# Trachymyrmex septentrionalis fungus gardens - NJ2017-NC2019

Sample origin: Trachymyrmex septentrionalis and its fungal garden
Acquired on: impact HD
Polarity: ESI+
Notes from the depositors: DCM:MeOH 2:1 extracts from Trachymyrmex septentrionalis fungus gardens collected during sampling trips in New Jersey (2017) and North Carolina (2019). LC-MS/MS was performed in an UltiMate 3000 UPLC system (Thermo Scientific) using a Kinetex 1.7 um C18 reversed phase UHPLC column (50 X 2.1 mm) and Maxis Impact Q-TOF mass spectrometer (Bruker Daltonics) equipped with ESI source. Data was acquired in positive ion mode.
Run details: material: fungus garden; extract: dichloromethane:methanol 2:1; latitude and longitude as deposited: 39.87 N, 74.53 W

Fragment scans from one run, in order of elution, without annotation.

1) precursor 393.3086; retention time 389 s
69.036=92|83.055=113|147.095=120|157.080=548|175.092=105|181.082=100|183.098=97|195.098=420|196.106=101|197.113=154|207.100=240|208.108=181|209.116=340|210.122=120|211.131=166|221.117=137|222.123=185|223.132=231|234.124=291|235.132=488|236.139=152|249.149=999|250.157=710|251.163=478|252.169=115|267.162=112|375.297=692|376.299=199

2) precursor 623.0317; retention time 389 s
269.925=39|289.932=65|290.916=43|329.948=39|331.944=120|333.940=39|351.952=90|353.947=40|373.955=47|393.965=212|413.971=133|415.966=128|455.983=188|457.981=54|475.989=206|477.986=375|540.004=927|541.007=106|558.015=286|623.032=999

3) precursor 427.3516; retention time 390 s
95.056=100|105.043=90|107.058=94|109.076=67|119.060=61|121.075=178|123.091=83|133.077=184|135.093=161|147.092=90|149.111=141|161.108=70|163.127=67|175.128=93|177.144=187|187.129=98|199.131=78|201.146=126|215.126=65|219.158=93|269.179=65|273.209=132|393.342=71|408.356=115|424.389=82|424.447=134|425.339=92|427.352=999

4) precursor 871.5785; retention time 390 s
95.055=48|123.053=31|133.078=52|135.057=30|147.094=41|184.054=119|259.158=86|261.210=30|275.187=39|279.222=36|319.213=40|533.252=260|534.253=98|573.333=33|577.343=49|592.267=265|593.276=574|594.278=202|715.439=32|717.452=60|718.470=35|773.488=38|853.571=35|855.554=30|867.569=36|868.571=116|869.581=260|871.577=999

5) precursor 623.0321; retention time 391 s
125.966=51|267.927=39|269.923=53|287.934=46|289.932=62|290.918=49|291.928=47|329.949=51|331.942=115|333.939=38|351.951=81|353.946=48|393.964=247|395.958=41|413.972=132|415.967=124|455.983=189|457.980=85|475.990=245|477.985=325|478.980=43|540.003=974|541.005=105|558.013=338|623.031=999

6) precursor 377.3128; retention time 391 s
69.037=75|81.040=80|107.056=52|109.074=72|121.075=71|123.090=63|142.053=100|145.078=83|149.110=121|157.079=999|158.084=140|159.095=628|160.099=100|171.098=122|183.094=65|195.096=61|197.115=75|211.132=89|223.133=73|235.132=62|237.152=65|250.159=54|251.165=129|252.172=114|253.178=140|374.370=55|375.366=65|377.312=595

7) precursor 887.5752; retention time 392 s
184.054=146|229.129=38|277.206=49|429.293=37|441.367=148|442.371=55|445.360=37|459.217=53|473.230=108|483.345=41|487.248=54|515.241=354|516.243=118|547.264=63|575.264=999|576.268=291|577.268=58|578.267=41|609.273=46|729.465=37|733.455=62|849.612=51|869.565=82|870.558=51|883.581=58|884.589=165|885.565=571|887.579=758

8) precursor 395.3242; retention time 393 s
69.037=458|81.039=225|83.054=309|95.056=241|109.073=313|143.062=247|145.078=349|157.080=714|159.096=402|166.065=245|169.081=389|171.095=252|183.097=255|185.115=318|195.099=242|197.114=421|199.130=466|209.115=279|211.131=999|213.145=357|223.132=430|225.148=373|237.150=218|251.165=558|253.180=490|304.291=234|377.310=436|395.325=281

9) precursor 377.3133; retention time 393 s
83.055=48|93.040=52|107.057=52|121.075=65|129.045=47|142.055=117|149.110=85|157.079=999|158.083=122|159.096=427|160.099=91|171.096=94|173.112=48|183.099=80|195.098=115|197.114=78|199.131=49|209.116=62|211.129=75|223.134=75|237.148=71|238.151=51|249.150=48|251.164=106|252.175=101|253.177=62|375.297=55|377.313=627

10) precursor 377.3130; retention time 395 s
83.056=79|109.073=71|121.075=63|135.092=81|142.053=79|149.110=112|155.065=120|157.080=999|158.084=142|159.096=417|160.100=69|169.079=61|171.097=101|173.112=66|183.098=87|197.118=76|199.131=72|209.115=78|225.148=113|237.150=80|251.066=253|251.168=72|252.172=125|253.181=132|308.144=70|375.297=63|375.377=71|377.311=517

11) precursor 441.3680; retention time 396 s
95.057=41|107.058=34|109.074=35|119.060=21|121.075=40|123.091=35|133.077=27|135.057=24|135.093=75|137.109=30|147.093=24|149.074=73|149.110=30|161.111=21|163.128=19|173.113=19|175.128=25|177.145=44|189.145=49|191.161=48|205.178=19|215.162=31|233.174=61|235.154=49|287.225=142|288.229=33|423.357=38|441.368=999

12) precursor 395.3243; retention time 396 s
69.036=449|83.055=467|95.056=355|107.058=375|109.074=293|145.078=469|155.064=296|157.080=968|159.096=455|166.065=373|169.081=313|171.096=443|183.099=318|185.113=360|195.099=393|197.114=489|199.129=473|209.116=372|211.130=999|213.148=315|223.132=501|225.148=326|237.149=292|251.167=666|253.182=453|269.178=326|293.216=331|377.313=672
